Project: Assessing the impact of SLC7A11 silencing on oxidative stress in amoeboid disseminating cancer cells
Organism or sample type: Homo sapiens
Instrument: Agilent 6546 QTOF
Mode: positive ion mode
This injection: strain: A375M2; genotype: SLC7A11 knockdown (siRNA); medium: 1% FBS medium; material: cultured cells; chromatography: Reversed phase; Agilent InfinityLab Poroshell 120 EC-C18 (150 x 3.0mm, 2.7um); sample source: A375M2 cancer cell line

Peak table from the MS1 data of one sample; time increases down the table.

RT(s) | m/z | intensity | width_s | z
208 | 683.032 | 1.6e4 | 5 | -
208 | 661.051 | 1.5e4 | 4 | -
208 | 705.015 | 1.0e4 | 4 | -
208 | 639.069 | 8.8e3 | 4 | -
208 | 611.902 | 7.3e3 | 4 | -
209 | 170.032 | 1.5e4 | 4 | -
209 | 176.040 | 1.3e4 | 4 | -
210 | 730.233 | 8.4e3 | 7 | 1
211 | 335.094 | 2.5e4 | 6 | -
211 | 589.940 | 1.7e4 | 13 | -
211 | 568.182 | 1.5e4 | 6 | 1
211 | 357.248 | 1.1e4 | 6 | 1
211 | 493.980 | 8.6e3 | 6 | -
211 | 605.909 | 7.4e3 | 12 | -
211 | 314.962 | 7.2e3 | 7 | -
211 | 394.928 | 6.5e3 | 15 | -
212 | 152.056 | 2.1e4 | 6 | -
212 | 314.083 | 1.9e4 | 5 | -
212 | 524.056 | 1.7e4 | 5 | -
212 | 523.996 | 1.6e4 | 9 | 1
212 | 368.021 | 1.3e4 | 6 | -
212 | 324.058 | 1.2e4 | 5 | -
212 | 141.065 | 1.2e4 | 5 | -
212 | 465.983 | 1.1e4 | 6 | 3
212 | 200.931 | 1.0e4 | 6 | -
212 | 466.011 | 1.0e4 | 5 | -
212 | 487.992 | 7.7e3 | 5 | -
212 | 444.030 | 7.6e3 | 5 | -
212 | 348.081 | 6.7e3 | 5 | -
212 | 134.032 | 6.2e3 | 3 | -
212 | 467.134 | 5.6e3 | 4 | -
213 | 281.123 | 1.5e4 | 5 | -
213 | 862.059 | 1.5e4 | 5 | 1
213 | 110.071 | 1.4e4 | 6 | -
213 | 313.222 | 1.4e4 | 5 | -
213 | 250.092 | 1.2e4 | 6 | -
213 | 150.077 | 1.1e4 | 4 | -
213 | 170.117 | 1.0e4 | 4 | -
213 | 119.034 | 9.9e3 | 5 | -
213 | 370.050 | 9.8e3 | 5 | -
